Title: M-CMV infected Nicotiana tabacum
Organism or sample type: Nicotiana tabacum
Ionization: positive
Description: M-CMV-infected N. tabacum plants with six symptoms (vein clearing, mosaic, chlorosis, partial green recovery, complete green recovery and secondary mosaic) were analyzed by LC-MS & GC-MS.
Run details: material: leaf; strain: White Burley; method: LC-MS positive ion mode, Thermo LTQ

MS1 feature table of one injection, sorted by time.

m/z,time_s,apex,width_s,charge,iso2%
404.5,173,1.2e4,4,-,-
222.1,174,3.1e4,2,-,-
229.2,174,1.3e4,7,-,-
867.0,174,1.2e4,5,1,-
705.4,174,6.1e4,2,1,-
166.0,174,5.1e4,3,-,-
317.3,174,4.5e4,2,-,-
149.1,174,2.4e4,12,-,-
230.1,174,2.0e4,2,-,-
326.2,174,1.9e4,2,-,-
394.1,174,1.5e4,2,-,-
506.2,175,2.2e4,2,1,-
237.1,175,1.1e4,12,-,-
572.5,175,1.1e4,4,-,-
239.2,175,2.1e4,3,-,-
240.1,176,2.3e4,3,-,-
256.2,176,1.6e4,4,-,-
423.3,176,4.8e4,2,-,-
235.1,176,1.6e4,12,-,-
583.7,176,1.5e4,2,-,-
322.1,176,1.1e4,3,-,-
445.3,177,4.0e4,2,1,-
466.5,177,2.0e4,2,1,24
346.2,177,1.8e4,3,-,-
448.2,177,1.7e4,3,-,-
211.1,177,1.4e4,15,-,-
365.2,177,6.5e4,2,1,-
360.2,177,3.0e4,2,-,-
454.4,177,2.9e4,2,1,25
409.2,177,2.4e4,3,-,-
506.3,177,1.7e4,3,-,-
233.2,177,1.6e4,5,-,-
231.5,177,1.4e4,8,-,-
354.2,177,1.2e4,3,-,-
270.2,177,1.2e4,4,-,-
86.2,178,2.2e4,8,-,-
190.1,178,1.8e4,11,-,-
103.0,178,1.7e4,12,-,-
536.2,178,1.4e4,19,-,-
480.2,178,1.3e4,4,-,-
528.3,178,1.3e4,2,-,-
124.0,178,5.6e4,26,-,-
251.2,178,5.1e4,2,-,-
399.3,178,4.2e4,2,-,-
262.9,178,3.6e4,2,1,-
400.3,178,2.1e4,2,-,-
131.0,178,1.4e4,27,-,-
461.3,178,1.2e4,5,-,-
394.5,178,1.1e4,3,-,-
295.2,178,2.8e4,12,-,-
359.5,178,1.8e4,4,-,-
375.3,178,1.5e4,2,-,-
458.3,178,1.3e4,3,-,-
283.3,178,1.2e4,9,-,-
345.1,178,1.1e4,5,-,-
431.4,179,2.5e4,2,-,-
379.7,179,1.8e4,4,-,-
330.2,179,1.5e4,6,-,-
359.2,179,1.4e4,8,-,-
782.9,179,1.3e4,2,1,-
523.8,179,6.2e4,3,1,-
317.0,179,4.9e4,2,-,-
275.5,179,4.6e4,2,-,-
482.4,179,4.3e4,2,1,-
276.5,179,3.8e4,2,-,-
575.3,179,3.3e4,2,1,-
274.3,179,3.2e4,3,-,-
510.8,179,3.1e4,2,1,-
374.9,179,2.9e4,3,-,-
787.0,179,2.3e4,2,-,-
588.0,179,1.9e4,3,-,-
796.0,179,1.9e4,2,-,-
578.5,179,1.8e4,9,-,-
732.2,179,1.7e4,1,-,-
784.9,179,1.6e4,4,-,-
512.8,179,1.5e4,2,-,-
789.5,179,1.2e4,5,-,-
634.0,179,1.2e4,3,-,-
316.7,179,6.1e4,2,-,-
318.9,179,5.7e4,2,1,-
521.6,179,5.6e4,2,1,-
265.3,179,2.4e4,3,-,-
731.3,179,1.8e4,3,-,-
326.9,179,1.7e4,2,-,-
590.1,179,1.7e4,2,1,-
329.3,179,1.6e4,3,-,-
315.2,179,1.5e4,6,-,-
328.0,179,1.5e4,3,-,-
574.0,179,1.3e4,4,-,-
373.3,179,1.3e4,5,-,-
442.8,179,1.3e4,4,-,-
333.5,179,1.2e4,4,-,-
750.2,179,1.1e4,1,1,-
486.2,180,4.6e4,3,-,-
216.2,180,3.5e4,3,-,-
576.0,180,1.7e4,2,-,-
376.0,180,1.3e4,4,-,-
351.3,180,1.2e4,2,-,-
632.0,180,2.4e4,3,-,-
403.2,180,1.9e4,1,-,-
254.1,180,1.5e4,6,-,-
370.4,180,1.4e4,4,-,-
470.5,180,1.3e4,3,-,-
409.4,181,6.3e4,2,1,-
438.4,181,4.4e4,2,1,-
188.1,181,3.3e4,3,-,-
469.4,181,1.9e4,2,-,-
404.7,181,1.7e4,4,-,-
441.8,181,1.5e4,3,-,-
296.8,181,1.2e4,6,-,-
502.5,181,5.5e4,2,1,21
464.3,181,4.1e4,2,1,-
389.3,181,3.2e4,3,1,-
220.1,181,3.0e4,3,-,-
281.2,181,2.1e4,3,-,-
313.1,181,2.0e4,3,-,-
413.5,181,1.9e4,3,-,-
604.9,181,1.7e4,2,-,-
235.3,181,1.5e4,4,-,-
452.2,181,1.2e4,6,-,-
603.8,181,1.1e4,3,-,-
312.0,181,1.1e4,4,-,-
414.1,182,5.7e4,2,-,-
415.1,182,5.1e4,2,1,14
392.1,182,3.9e4,4,-,-
215.1,182,3.8e4,4,-,-
393.2,182,2.1e4,2,-,-
327.3,182,1.4e4,3,-,-
437.4,182,1.4e4,3,-,-
476.7,182,1.2e4,3,-,-
344.3,182,1.1e4,5,-,-
142.1,182,5.5e4,2,-,-
212.3,182,4.8e4,2,-,-
286.2,182,2.9e4,3,-,-
313.9,182,2.7e4,3,-,-
519.2,182,2.4e4,3,-,-
607.0,182,2.4e4,2,-,-
554.0,182,1.9e4,2,1,-
559.3,182,1.2e4,2,-,-
606.0,183,1.6e4,2,-,-
343.3,183,1.3e4,2,-,-
626.3,183,1.2e4,2,-,-
442.2,183,1.2e4,4,-,-
209.2,183,4.4e4,3,-,-
405.2,183,2.3e4,4,-,-
289.2,183,1.9e4,4,-,-
303.4,183,1.8e4,7,-,-
473.4,183,1.3e4,5,-,-
488.0,183,1.2e4,2,-,-
298.0,183,1.1e4,4,-,-
443.5,184,1.9e4,2,1,-
509.5,184,1.5e4,3,-,-
586.2,184,1.2e4,2,-,-
148.0,184,2.6e4,14,-,-
307.2,184,1.7e4,2,-,-
339.2,184,1.6e4,3,-,-
311.2,184,1.4e4,3,-,-
295.8,184,3.7e4,9,-,-
138.0,184,3.2e4,7,-,-
768.2,184,1.3e4,4,-,-
370.1,185,6.1e4,2,1,-
496.5,185,3.9e4,2,-,-
145.1,185,2.7e4,13,-,-
497.5,185,2.5e4,2,1,-
375.3,185,1.6e4,3,-,-
313.7,185,1.5e4,3,-,-
256.2,185,1.3e4,8,-,-
310.1,185,1.3e4,7,-,-
539.9,186,2.5e4,2,-,-
262.1,186,1.3e4,5,-,-
400.2,186,1.2e4,4,-,-
540.4,186,1.4e4,4,-,-
736.0,186,1.1e4,4,-,-
90.1,187,4.2e4,49,-,-
115.2,187,3.4e4,9,-,-
224.1,187,1.6e4,13,-,-
239.3,187,1.5e4,7,-,-
432.2,187,1.4e4,2,-,-
266.1,187,4.1e4,2,-,-
293.2,187,1.5e4,3,-,-
282.3,187,1.4e4,3,-,-
222.1,187,1.2e4,10,-,-
384.5,187,1.2e4,3,-,-
294.2,187,1.2e4,13,-,-
478.2,187,1.1e4,2,-,-
617.5,188,1.4e4,2,-,-
360.3,188,1.2e4,3,-,-
534.5,188,5.0e4,2,1,-
346.3,188,4.6e4,2,-,-
268.4,188,3.0e4,3,-,-
347.3,188,3.0e4,2,-,-
442.3,188,2.3e4,2,-,-
418.0,188,1.9e4,2,-,-
191.1,188,1.7e4,13,-,-
348.3,188,1.4e4,3,-,-
126.0,188,1.2e4,11,-,-
423.2,188,3.5e4,2,1,-
437.4,188,2.4e4,3,-,-
483.6,188,1.2e4,5,-,-
231.2,188,1.2e4,6,-,-
367.4,188,1.1e4,3,-,-
750.6,189,1.1e4,3,1,-
390.1,189,4.2e4,2,-,-
395.3,189,1.8e4,2,1,-
296.2,189,1.8e4,3,-,-
461.8,189,1.1e4,5,-,-
356.0,190,6.5e4,2,1,-
340.2,190,3.0e4,2,1,-
559.4,190,2.3e4,4,1,-
361.2,190,2.0e4,3,-,-
309.3,190,1.7e4,10,-,-
345.3,190,1.6e4,3,-,-
847.7,190,1.5e4,3,-,-
80.2,190,1.4e4,5,-,-
462.9,190,1.2e4,3,1,-
432.2,190,3.8e4,2,1,-
536.4,190,2.3e4,3,-,-
370.3,190,1.2e4,4,-,-
431.4,190,1.2e4,3,-,-
542.3,190,1.2e4,3,-,-
125.0,191,1.7e4,14,-,-
323.2,191,1.5e4,2,-,-
371.3,191,1.4e4,3,-,-
452.4,191,1.1e4,2,-,-
400.2,191,6.3e4,2,1,-
260.2,191,1.7e4,4,-,-
405.4,191,1.7e4,3,-,-
324.3,191,1.5e4,3,-,-
373.7,191,1.4e4,3,-,-
554.1,192,6.9e4,3,1,-
553.4,192,1.6e4,5,-,-
354.3,192,1.5e4,3,-,-
438.4,192,1.2e4,5,-,-
86.3,192,3.1e4,11,-,-
511.6,192,2.4e4,4,1,-
440.8,192,1.9e4,9,-,-
688.3,192,1.7e4,2,1,-
654.3,192,1.3e4,3,-,-
513.3,192,1.2e4,3,1,-
401.3,192,1.1e4,7,-,-
299.2,193,6.0e4,2,-,-
378.9,193,3.2e4,3,1,-
300.2,193,2.8e4,4,-,-
448.3,193,2.7e4,3,-,-
368.3,193,1.8e4,3,-,-
705.3,193,4.4e4,2,-,-
511.1,193,3.5e4,2,-,-
156.1,193,3.1e4,2,-,-
348.2,193,3.0e4,3,1,-
726.5,193,2.2e4,2,1,-
538.1,193,2.0e4,2,-,-
471.9,193,1.9e4,2,-,-
255.2,193,1.8e4,3,-,-
307.2,193,1.3e4,2,-,-
434.3,194,5.0e4,2,1,-
540.2,194,4.3e4,2,-,-
170.2,194,4.2e4,2,-,-
439.3,194,1.8e4,2,-,-
519.1,194,1.3e4,7,-,-
328.3,194,1.2e4,2,-,-
517.0,194,3.8e4,2,-,-
262.2,194,1.8e4,4,-,-
276.0,194,1.8e4,5,-,-
290.2,194,1.5e4,4,-,-
347.3,194,3.7e4,3,-,-
232.0,194,2.5e4,7,-,-
700.1,194,1.9e4,2,-,-
346.3,194,1.5e4,3,-,-
86.2,194,1.4e4,2,-,-
210.1,195,6.2e4,3,-,-
82.3,195,1.3e4,3,-,-
309.1,195,1.2e4,3,-,-
422.1,195,1.2e4,2,-,-
190.1,195,2.4e4,9,-,-
807.5,195,1.3e4,2,-,-
271.1,196,6.6e4,2,1,-
492.2,196,3.3e4,2,1,-
231.1,196,2.3e4,2,-,-
226.2,196,2.7e4,4,-,-
92.1,196,2.4e4,18,-,-
216.2,196,2.4e4,14,-,-
269.1,196,1.4e4,4,-,-
252.1,196,1.4e4,3,-,-
610.3,196,1.3e4,4,-,-
296.2,197,6.3e4,2,1,-
189.1,197,5.3e4,4,-,-
295.3,197,5.3e4,3,-,-
194.1,197,3.0e4,6,-,-
228.2,197,1.8e4,2,-,-
127.1,197,1.7e4,22,-,-
324.4,197,1.4e4,10,-,-
540.2,197,6.3e4,2,-,-
482.6,197,1.3e4,3,-,-
545.3,197,1.3e4,4,-,-
219.0,197,5.6e4,3,-,-
240.0,197,5.4e4,2,-,-
257.1,197,2.3e4,2,-,-
518.8,197,1.8e4,2,-,-
273.2,197,1.5e4,3,-,-
437.9,197,1.2e4,3,-,-
268.1,198,6.7e4,3,-,-
458.2,198,3.4e4,3,-,-
250.2,198,2.6e4,2,-,-
481.2,198,2.5e4,2,-,-
404.2,198,2.4e4,2,-,-
503.1,198,1.5e4,4,-,-
462.4,199,3.5e4,2,-,-
463.4,199,1.9e4,3,1,-
313.2,199,1.5e4,3,-,-
362.2,199,1.2e4,3,-,-
308.5,199,1.2e4,9,-,-
426.4,199,1.1e4,2,-,-
379.2,199,3.8e4,2,-,-
225.1,199,3.4e4,2,-,-
247.2,199,1.8e4,2,-,-
406.3,199,1.7e4,2,-,-
370.1,199,1.1e4,6,-,-
338.1,200,6.1e4,2,1,-
343.3,200,5.3e4,3,1,-
365.3,200,1.7e4,2,-,-
493.3,200,1.3e4,2,-,-
105.2,201,5.9e4,7,-,-
307.2,201,3.9e4,3,-,-
688.4,201,2.2e4,2,1,-
144.1,201,1.7e4,57,-,-
703.5,201,3.3e4,3,-,-
726.4,201,2.9e4,2,-,-
315.2,201,1.9e4,2,-,-
223.2,201,1.8e4,6,-,-
294.2,201,1.7e4,4,-,-
316.3,201,1.4e4,2,-,-
310.2,202,1.8e4,7,-,-
309.3,202,1.7e4,17,-,-
155.1,202,1.5e4,49,-,-
434.2,202,1.3e4,3,-,-
520.1,202,2.8e4,2,1,28
387.2,202,1.2e4,2,-,-
564.4,203,4.7e4,2,1,-
85.1,203,3.3e4,22,-,-
268.2,203,2.7e4,2,-,-
129.0,203,2.2e4,18,-,-
267.4,203,1.2e4,4,-,-
94.2,203,3.6e4,48,-,-
343.2,203,2.8e4,2,-,-
162.1,203,2.3e4,14,-,-
429.4,203,1.8e4,2,1,-
256.2,203,1.6e4,5,-,-
230.2,203,1.5e4,6,-,-
100.0,203,1.4e4,20,-,-
262.1,203,1.3e4,5,-,-
82.3,203,1.2e4,4,-,-
229.1,204,2.3e4,3,-,-
130.1,204,2.1e4,22,-,-
329.4,204,1.3e4,4,-,-
411.4,204,1.3e4,4,-,-
262.3,204,1.2e4,4,-,-
412.4,204,1.2e4,3,-,-
410.4,204,1.1e4,6,-,-
253.1,204,1.1e4,2,-,-
118.0,204,5.1e4,56,-,-
685.7,204,3.1e4,4,1,-
119.0,204,2.7e4,22,-,-
245.2,204,1.6e4,3,-,-
254.2,204,1.2e4,3,-,-
442.4,204,1.2e4,7,-,-
86.3,204,3.4e4,12,-,-
536.0,204,3.3e4,3,1,-
543.4,204,2.1e4,2,-,-
357.3,204,2.1e4,2,-,-
535.2,204,2.0e4,2,-,-
519.1,204,1.8e4,4,-,-
544.4,204,1.7e4,1,1,26
541.3,204,1.4e4,2,-,-
252.1,204,1.3e4,3,-,-
258.1,204,1.3e4,14,-,-
538.1,205,4.9e4,2,1,-
552.3,205,1.2e4,2,-,-
476.8,205,1.3e4,2,-,-
445.2,205,1.2e4,6,-,-
270.2,206,3.5e4,3,-,-
187.0,206,3.0e4,23,-,-
458.5,206,1.3e4,5,-,-
718.1,206,1.3e4,3,1,-
272.2,206,1.9e4,6,-,-
111.0,206,1.2e4,10,-,-
238.2,206,1.2e4,10,-,-
717.7,206,1.1e4,4,-,-
303.4,207,6.3e4,2,-,-
174.1,207,2.6e4,4,-,-
211.1,207,2.2e4,4,-,-
191.1,207,2.0e4,10,-,-
325.2,207,1.7e4,2,-,-
284.1,207,1.2e4,5,-,-
173.1,207,5.5e4,2,-,-
381.3,207,4.2e4,2,-,-
224.1,207,2.1e4,6,-,-
312.9,207,1.7e4,3,-,-
192.1,208,6.1e4,3,-,-
214.1,208,3.9e4,2,-,-
358.4,208,1.3e4,3,-,-
